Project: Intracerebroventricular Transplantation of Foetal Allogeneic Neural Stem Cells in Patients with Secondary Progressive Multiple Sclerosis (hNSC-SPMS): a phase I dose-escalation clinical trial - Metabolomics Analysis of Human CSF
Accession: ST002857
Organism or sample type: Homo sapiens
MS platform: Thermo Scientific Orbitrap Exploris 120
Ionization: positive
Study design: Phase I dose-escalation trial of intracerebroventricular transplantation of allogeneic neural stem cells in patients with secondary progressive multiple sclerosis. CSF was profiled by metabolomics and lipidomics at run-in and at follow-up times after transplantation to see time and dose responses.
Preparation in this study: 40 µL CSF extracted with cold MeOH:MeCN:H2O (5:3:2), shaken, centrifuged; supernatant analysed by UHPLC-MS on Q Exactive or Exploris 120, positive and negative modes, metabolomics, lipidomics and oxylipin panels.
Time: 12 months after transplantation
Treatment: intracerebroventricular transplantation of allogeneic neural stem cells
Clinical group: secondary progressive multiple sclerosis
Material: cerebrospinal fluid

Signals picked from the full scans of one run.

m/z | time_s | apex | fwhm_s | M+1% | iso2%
329.160 | 162 | 9.1e4 | 4 | 19 | -
373.081 | 162 | 8.2e4 | 2 | - | -
393.151 | 162 | 7.0e4 | 1 | - | -
570.171 | 162 | 4.3e5 | 1 | 43 | -
521.118 | 162 | 1.5e5 | 1 | - | -
352.898 | 162 | 1.1e5 | 12 | - | -
744.852 | 162 | 7.1e4 | 7 | - | -
523.098 | 162 | 6.7e4 | 2 | - | -
422.882 | 162 | 4.8e4 | 5 | - | -
505.087 | 163 | 2.0e5 | 2 | 39 | 30
555.097 | 163 | 5.1e4 | 1 | - | -
355.282 | 163 | 1.8e5 | 4 | 23 | -
184.986 | 163 | 7.6e4 | 10 | - | -
776.233 | 163 | 5.7e4 | 5 | - | -
699.351 | 163 | 4.2e4 | 1 | - | -
598.203 | 163 | 3.9e4 | 2 | - | -
429.319 | 163 | 7.1e5 | 1 | - | -
763.084 | 163 | 6.1e5 | 1 | 51 | 46
403.127 | 163 | 2.3e5 | 1 | - | -
690.141 | 163 | 1.7e5 | 1 | 48 | -
420.154 | 163 | 1.3e5 | 1 | - | -
717.079 | 163 | 7.2e4 | 1 | - | -
616.122 | 163 | 6.0e4 | 4 | - | -
673.115 | 163 | 4.9e4 | 1 | - | -
855.228 | 163 | 2.2e5 | 2 | - | -
818.193 | 163 | 1.8e5 | 5 | - | -
655.104 | 163 | 1.8e5 | 1 | 68 | 36
696.097 | 163 | 7.4e4 | 2 | - | -
311.256 | 163 | 4.8e4 | 3 | - | -
131.534 | 163 | 4.3e4 | 3 | - | -
380.337 | 164 | 1.6e5 | 1 | - | -
304.300 | 164 | 6.3e4 | 11 | - | -
597.202 | 164 | 6.3e4 | 2 | - | -
363.311 | 164 | 4.7e4 | 1 | - | -
230.140 | 164 | 4.4e4 | 6 | - | -
103.956 | 164 | 4.6e5 | 5 | - | -
105.954 | 164 | 2.3e5 | 3 | - | -
882.260 | 164 | 6.0e4 | 5 | - | -
925.173 | 164 | 4.8e4 | 6 | - | -
817.193 | 164 | 2.3e5 | 5 | - | -
819.191 | 164 | 1.3e5 | 5 | - | -
336.311 | 164 | 1.2e5 | 1 | - | -
862.181 | 164 | 1.1e5 | 6 | 42 | -
397.293 | 164 | 7.7e4 | 1 | - | -
141.102 | 164 | 6.4e4 | 5 | - | -
841.158 | 164 | 1.3e5 | 3 | 73 | -
840.158 | 164 | 1.2e5 | 3 | - | -
495.291 | 164 | 1.1e5 | 1 | - | -
319.284 | 164 | 8.7e4 | 2 | - | -
387.310 | 164 | 8.7e4 | 1 | - | -
622.078 | 164 | 8.4e4 | 10 | - | -
880.260 | 164 | 8.1e4 | 5 | - | -
422.348 | 164 | 5.1e4 | 1 | - | -
845.114 | 165 | 3.3e5 | 3 | 75 | 56
118.123 | 165 | 4.2e4 | 4 | - | -
881.260 | 165 | 7.4e4 | 4 | - | -
507.095 | 165 | 7.2e4 | 2 | - | -
707.492 | 165 | 4.8e4 | 3 | - | -
773.074 | 165 | 4.0e4 | 1 | - | -
876.178 | 165 | 3.9e4 | 6 | - | -
854.229 | 165 | 6.4e5 | 5 | - | -
80.050 | 165 | 5.9e5 | 12 | - | -
843.156 | 165 | 4.1e4 | 4 | 55 | -
103.956 | 166 | 4.7e5 | 2 | - | -
871.181 | 166 | 3.5e5 | 4 | 80 | -
785.147 | 166 | 1.8e5 | 3 | 66 | 46
658.511 | 166 | 1.0e5 | 2 | 33 | -
780.191 | 166 | 7.7e4 | 2 | - | -
788.146 | 166 | 6.9e4 | 1 | - | -
376.318 | 166 | 4.4e4 | 1 | - | -
297.240 | 166 | 5.2e5 | 1 | 14 | -
800.163 | 166 | 5.8e4 | 2 | - | -
801.161 | 166 | 5.1e4 | 3 | 61 | -
83.060 | 166 | 7.2e5 | 2 | - | -
124.087 | 166 | 5.5e5 | 1 | - | -
87.092 | 166 | 2.6e5 | 1 | - | -
663.466 | 166 | 1.4e5 | 3 | - | -
101.071 | 166 | 1.4e5 | 1 | - | -
101.108 | 166 | 7.0e4 | 1 | - | -
247.167 | 166 | 3.6e5 | 12 | 15 | -
614.484 | 166 | 1.9e5 | 1 | 26 | -
427.246 | 166 | 1.6e5 | 1 | 30 | -
877.267 | 166 | 1.5e5 | 2 | - | -
876.268 | 166 | 1.5e5 | 2 | - | -
820.191 | 166 | 8.7e4 | 5 | - | -
165.114 | 166 | 6.4e4 | 1 | - | -
672.167 | 166 | 3.9e4 | 2 | - | -
873.180 | 167 | 2.2e5 | 4 | 59 | 27
878.285 | 167 | 2.2e5 | 3 | 76 | 74
705.211 | 167 | 9.5e4 | 5 | - | -
261.131 | 167 | 8.0e4 | 15 | - | -
689.065 | 167 | 4.2e4 | 2 | - | -
721.185 | 167 | 2.3e5 | 2 | - | -
570.458 | 167 | 1.9e5 | 1 | - | -
716.230 | 167 | 1.6e5 | 2 | 69 | 55
799.163 | 167 | 9.9e4 | 2 | - | -
447.185 | 167 | 8.8e4 | 1 | - | -
561.111 | 167 | 7.3e4 | 1 | - | -
664.470 | 167 | 5.5e4 | 2 | - | -
110.522 | 167 | 5.4e4 | 2 | - | -
